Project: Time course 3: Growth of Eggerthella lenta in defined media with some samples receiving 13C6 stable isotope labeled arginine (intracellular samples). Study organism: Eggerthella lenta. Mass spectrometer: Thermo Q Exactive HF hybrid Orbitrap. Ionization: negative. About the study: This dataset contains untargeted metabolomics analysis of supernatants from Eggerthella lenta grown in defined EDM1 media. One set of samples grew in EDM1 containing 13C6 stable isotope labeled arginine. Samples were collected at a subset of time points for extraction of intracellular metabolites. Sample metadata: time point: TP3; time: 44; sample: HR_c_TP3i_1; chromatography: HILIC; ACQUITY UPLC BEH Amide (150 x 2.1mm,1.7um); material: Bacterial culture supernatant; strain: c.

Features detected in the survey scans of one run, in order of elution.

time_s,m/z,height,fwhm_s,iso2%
237,185.013,3.4e4,12,-
237,212.133,2.0e4,19,-
237,339.200,1.5e4,12,-
238,86.000,1.4e5,11,-
238,215.886,1.9e4,16,-
239,190.950,1.9e4,16,-
240,116.929,2.0e5,25,-
240,315.834,5.5e4,48,-
240,219.846,4.5e4,53,-
240,268.935,2.6e4,18,-
240,91.007,2.0e4,14,-
240,180.918,2.0e4,19,-
240,125.873,1.7e4,29,-
240,98.939,1.5e4,52,-
240,215.074,1.4e4,46,-
240,207.940,1.3e4,13,-
240,234.955,1.5e4,14,-
240,229.874,1.5e4,15,-
240,333.839,1.5e4,8,-
241,66.010,2.3e4,144,-
242,299.919,1.0e5,18,-
242,129.056,8.0e4,38,-
242,145.051,4.1e4,27,-
242,243.968,1.6e4,19,-
242,223.900,1.4e4,22,-
243,265.877,8.4e4,14,-
243,197.808,7.8e4,30,-
243,195.811,6.9e4,28,-
243,213.890,3.3e4,20,-
243,311.169,3.1e4,10,-
243,221.903,2.8e4,115,-
243,172.868,2.7e4,14,-
243,447.135,2.4e4,13,-
243,326.037,2.2e4,47,-
243,299.866,2.1e4,28,-
243,160.044,2.0e4,34,-
243,238.858,2.0e4,15,-
243,297.869,1.8e4,28,-
243,240.856,1.4e4,10,-
243,205.923,1.4e4,12,-
243,354.032,1.4e4,65,-
243,172.947,1.4e4,25,-
243,197.963,5.1e4,11,-
243,90.989,4.2e4,7,-
243,317.831,3.8e4,56,-
243,263.890,1.9e4,49,-
243,175.981,1.8e4,14,-
243,140.035,1.7e4,12,-
243,226.997,1.7e4,12,-
243,212.021,1.6e4,4,-
243,214.824,1.5e4,4,-
243,217.866,1.5e4,21,-
244,233.930,6.2e4,64,-
244,229.952,3.3e4,21,-
244,267.874,2.7e4,7,-
244,202.998,1.3e4,34,-
245,78.919,8.7e4,3,-
245,325.185,3.6e4,14,-
246,80.917,2.1e5,2,-
246,178.815,2.0e5,4,-
246,176.817,1.2e5,4,-
246,180.813,8.7e4,4,-
246,98.949,4.0e4,144,-
246,182.811,1.7e4,4,-
246,142.982,1.3e4,10,-
247,239.761,5.3e4,6,-
247,359.783,2.4e4,13,-
247,210.784,2.1e4,7,-
248,301.769,1.9e5,14,-
248,299.772,1.1e5,15,-
248,241.758,7.8e4,15,-
248,243.755,5.8e4,9,-
248,257.734,1.4e4,4,-
249,100.961,2.6e4,20,-
249,284.806,2.4e4,6,-
249,245.752,2.0e4,4,-
249,343.817,1.4e4,7,-
249,165.895,6.3e4,14,-
249,112.963,4.6e4,27,-
249,89.026,2.3e4,7,-
249,277.184,2.0e4,17,-
249,310.730,1.3e4,10,-
249,266.853,1.3e4,11,-
250,180.842,1.3e4,10,-
250,142.856,1.3e4,7,-
251,112.988,3.8e4,5,-
251,179.868,1.7e4,7,-
251,341.726,1.5e4,10,-
252,349.714,7.5e4,10,-
252,293.739,3.9e4,7,-
252,257.839,3.7e4,10,-
252,358.675,3.3e4,8,-
252,351.790,2.3e4,9,-
252,249.742,1.5e4,9,-
252,313.796,1.4e4,9,-
252,283.710,1.3e5,11,-
252,226.847,1.1e5,10,-
252,267.851,1.0e5,10,-
252,339.686,9.7e4,7,-
252,305.765,8.4e4,7,-
252,355.748,7.9e4,8,-
252,409.117,7.6e4,10,-
252,258.770,5.9e4,10,-
252,405.731,5.8e4,9,-
252,184.823,5.7e4,9,-
252,205.901,4.7e4,9,-
252,251.787,3.9e4,12,-
252,431.716,3.8e4,8,-
252,182.857,3.6e4,11,-
252,328.756,3.5e4,10,-
252,383.788,3.5e4,10,-
252,303.681,3.4e4,10,-
252,146.906,3.3e4,11,-
252,218.896,3.2e4,8,-
252,356.677,3.0e4,8,-
252,419.707,2.9e4,7,-
252,330.754,2.6e4,8,-
252,209.845,2.6e4,10,-
252,385.786,2.6e4,12,-
252,331.187,2.5e4,14,-
252,207.899,2.4e4,8,-
252,212.018,2.3e4,41,-
252,233.763,2.2e4,7,-
252,277.672,2.1e4,10,-
252,296.592,2.0e4,6,-
252,353.787,1.9e4,7,-
252,222.870,1.9e4,12,-
252,291.200,1.9e4,18,-
252,315.685,1.9e4,4,-
252,326.758,1.7e4,7,-
252,304.794,1.7e4,9,-
252,243.766,1.5e4,8,-
252,73.674,1.5e4,6,-
252,325.664,1.4e4,6,-
252,275.675,1.4e4,9,-
252,250.666,1.3e4,6,-
252,271.735,1.3e4,6,-
253,387.671,1.9e5,8,-
253,379.601,1.9e5,6,-
253,393.665,1.6e5,8,-
253,182.825,1.2e5,8,-
253,224.849,1.1e5,10,-
253,303.767,1.1e5,12,-
253,411.115,7.9e4,9,-
253,297.734,7.0e4,8,-
253,261.816,5.2e4,9,-
253,259.837,4.2e4,10,-
253,357.746,4.1e4,7,-
253,180.859,3.2e4,10,-
253,207.847,2.7e4,8,-
253,223.861,2.5e4,6,-
253,305.679,2.3e4,10,-
253,198.799,2.2e4,5,-
253,385.711,2.1e4,5,-
253,319.830,2.0e4,11,-
253,165.019,1.9e4,30,-
253,178.844,1.9e4,9,-
253,299.732,1.9e4,6,-
253,383.713,1.8e4,5,-
253,74.172,1.8e4,8,-
253,215.770,1.7e4,7,-
253,307.745,1.7e4,8,-
253,313.688,1.7e4,6,-
253,170.929,1.6e4,8,-
253,263.813,1.5e4,9,-
253,349.792,1.4e4,8,-
253,385.769,1.4e4,9,-
253,62.685,1.3e4,8,-
254,254.734,1.5e5,10,-
254,126.922,1.2e5,9,-
254,265.852,1.1e5,11,-
254,124.924,9.6e4,9,-
254,130.051,9.5e4,43,-
254,341.684,9.3e4,6,-
254,295.737,9.1e4,9,-
254,180.827,7.1e4,8,-
254,163.897,6.9e4,13,-
254,158.845,5.1e4,8,-
254,433.714,4.1e4,6,-
254,177.870,4.0e4,6,-
254,337.689,3.9e4,6,-
254,231.765,3.8e4,10,-
254,301.683,3.8e4,10,-
254,403.733,3.5e4,9,-
254,246.746,3.5e4,11,-
254,305.784,3.4e4,8,-
254,301.788,2.8e4,7,-
254,173.009,2.4e4,8,-
254,175.872,2.2e4,6,-
254,166.844,2.0e4,12,-
254,221.863,2.0e4,11,-
254,354.679,2.0e4,4,-
254,73.673,1.9e4,7,-
254,311.741,1.7e4,6,-
254,216.898,1.7e4,7,-
254,305.842,1.4e4,12,-
254,391.652,1.4e4,6,-
254,74.173,1.4e4,7,-
254,270.946,1.4e5,8,-
254,260.768,1.1e5,10,-
254,335.651,7.6e4,8,-
254,311.798,5.6e4,10,-
254,303.786,5.5e4,9,-
254,262.766,5.4e4,10,-
254,353.750,5.2e4,9,-
254,307.764,4.3e4,7,-
254,290.696,3.7e4,7,-
254,269.847,3.2e4,9,-
254,271.845,3.1e4,10,-
254,312.727,2.9e4,10,-
254,229.767,2.5e4,10,-
254,249.789,2.4e4,12,-
254,263.795,2.0e4,12,-
254,314.725,2.0e4,10,-
254,253.784,1.8e4,12,-
254,168.931,1.6e4,10,-
254,269.738,1.6e4,7,-
254,321.827,1.5e4,10,-
254,435.712,1.5e4,7,-
255,102.949,1.9e5,30,-
255,272.944,1.2e5,9,-
255,226.761,1.1e5,13,-
255,289.703,9.6e4,10,-
255,273.765,7.8e4,10,-
255,309.801,4.9e4,10,-
255,387.766,3.9e4,10,-
255,116.025,3.2e4,260,-
255,148.904,3.1e4,10,-
255,309.743,2.6e4,8,-
255,372.738,2.5e4,10,-
255,281.755,2.3e4,9,-
255,69.440,2.3e4,10,-
255,307.840,1.9e4,12,-
255,129.936,1.8e4,12,-
255,69.441,1.6e4,10,-
255,363.778,1.5e4,4,-
255,206.155,1.3e4,17,-
256,241.839,7.9e4,14,-
256,214.821,3.9e4,30,-
256,361.781,3.8e4,14,-
256,407.729,3.6e4,7,-
256,309.827,3.4e4,7,-
256,265.793,3.1e4,12,-
256,143.913,1.9e4,15,-
256,141.915,1.8e4,13,-
256,257.832,1.8e4,17,-
256,302.769,1.7e4,13,-
256,146.972,1.6e4,19,-
256,282.808,1.6e4,12,-
256,168.842,1.6e4,15,-
256,134.014,1.6e4,30,-
256,218.815,1.5e4,9,-
256,69.941,1.3e4,7,-
257,144.924,8.7e4,28,-
257,243.837,7.1e4,14,-
257,229.815,6.6e4,8,-
257,187.815,5.4e4,10,-
257,216.818,4.9e4,14,-
257,305.013,3.9e4,14,-
257,214.835,3.4e4,10,-
257,262.827,2.6e4,13,-
257,311.825,2.6e4,7,-
257,204.792,2.0e5,16,-
257,208.787,1.5e5,16,-
257,256.834,4.1e4,15,-
257,212.837,3.2e4,8,-
257,202.796,1.6e4,6,-
258,226.997,2.0e4,11,-
258,261.828,1.8e4,14,-
259,254.016,1.0e5,13,-
259,392.187,4.5e4,18,-
259,185.818,4.1e4,16,-
259,197.808,2.7e4,16,-
259,144.854,2.0e4,12,-
260,174.002,1.4e4,20,-
260,189.813,1.4e4,10,-
260,229.846,1.5e4,8,-
261,90.988,4.3e4,5,-
261,61.980,3.5e4,8,-
261,61.998,2.9e4,5,-
261,112.964,2.4e4,4,-
261,212.021,2.0e4,4,-
261,205.940,1.5e4,21,-
262,176.817,1.9e5,10,-
262,180.813,1.2e5,11,-
262,257.819,6.6e4,37,-
262,447.135,5.1e4,5,-
262,267.875,2.4e4,50,-
262,146.942,2.0e4,12,-
262,214.825,1.5e4,5,-
262,199.805,1.3e4,13,-
263,91.020,5.1e4,8,-
263,182.811,2.6e4,10,-
263,212.133,2.0e4,21,-
263,282.841,1.6e4,28,-
263,475.121,1.9e4,15,-
266,255.822,6.9e4,28,-
266,90.988,5.3e4,10,-
266,124.891,2.8e4,50,-
266,112.981,1.3e4,3,-
266,105.969,1.3e4,65,-
266,193.911,1.3e4,30,-
267,326.037,2.3e4,47,-
267,91.000,1.9e4,17,-
267,316.909,1.9e4,16,-
268,91.008,1.4e4,5,-
269,134.047,1.2e5,4,-
269,112.989,3.0e4,4,-
269,268.935,2.1e4,26,-
269,214.942,1.4e4,4,-
269,237.931,1.4e4,9,-
269,113.009,1.3e4,4,-
269,115.921,1.1e5,35,-
270,366.858,4.1e4,47,-
270,241.914,2.3e4,25,-
270,298.943,1.6e4,45,-
270,354.032,1.6e4,43,-
270,105.991,1.3e4,3,-
271,134.047,1.8e5,5,-
271,86.000,1.6e5,35,-
271,90.934,7.1e4,71,-
271,129.976,3.2e4,25,-
271,217.878,2.4e4,28,-
271,103.004,2.2e4,27,-
271,214.890,1.6e4,23,-
271,138.020,1.5e4,41,-
271,201.983,1.4e4,45,-
271,106.987,1.3e4,29,-
272,116.929,1.8e5,15,-
272,195.906,1.7e5,44,-
272,294.897,2.0e4,37,-
272,351.869,1.4e4,31,-
273,251.060,1.6e4,33,-
274,137.028,1.9e4,7,-
274,212.087,1.3e4,8,-
274,171.066,1.7e5,7,-
274,103.920,4.7e4,37,-
274,377.136,2.1e4,3,-
274,175.981,1.5e4,27,-
275,118.051,1.2e5,67,-
275,122.894,8.6e4,64,-
275,292.897,8.2e4,44,-
275,265.877,7.4e4,52,-
275,207.931,3.7e4,84,-
275,213.917,3.4e4,41,-
275,127.076,1.8e4,7,-
275,212.021,1.6e4,10,-
275,190.939,1.6e4,22,-
275,210.884,1.3e4,17,-
276,315.175,1.3e5,18,-
276,116.072,9.0e4,44,-
276,90.988,5.2e4,10,-
276,61.980,5.0e4,10,-
276,188.895,3.5e4,50,-
276,241.829,2.4e4,21,-
276,146.907,2.0e4,10,-
276,203.937,1.5e4,35,-
277,61.998,3.0e4,7,-
277,216.884,2.3e4,13,-
277,187.816,2.0e4,8,-
277,241.833,1.7e4,8,-
277,108.936,1.7e4,61,-
278,298.078,2.6e4,5,-
279,245.895,2.0e5,51,-
279,239.904,1.5e5,50,-
279,235.082,1.2e5,5,-
279,159.887,4.5e4,47,-
279,199.028,2.0e4,5,-
279,60.475,1.9e4,45,-
280,215.881,7.9e4,68,-
280,214.821,3.3e4,9,-
281,240.902,1.4e5,50,-
281,209.919,3.2e4,41,-
281,161.885,2.6e4,43,-
281,146.941,2.5e4,23,-
281,163.914,1.7e4,50,-
281,60.476,1.5e4,52,-
281,196.922,1.4e4,55,-
282,140.986,4.9e4,23,-
282,214.938,3.5e4,32,-
282,247.893,2.9e4,41,-
282,185.013,2.2e4,7,-
282,241.967,1.9e4,32,-
282,149.913,1.7e4,32,-
282,151.007,1.4e4,7,-
282,150.916,1.4e4,18,-
285,91.000,1.9e4,15,-
286,185.896,3.2e4,45,-
286,182.919,2.7e4,48,-
286,205.923,2.1e4,28,-
286,297.827,1.9e4,57,-
286,226.909,7.9e4,49,-
286,242.900,3.8e4,32,-
286,219.930,1.7e4,53,-
286,187.889,1.4e4,78,-
287,91.019,5.0e4,18,-
287,190.977,2.9e4,39,-
287,218.876,2.8e4,61,-
287,146.972,2.3e4,26,-
287,263.920,2.1e4,46,-
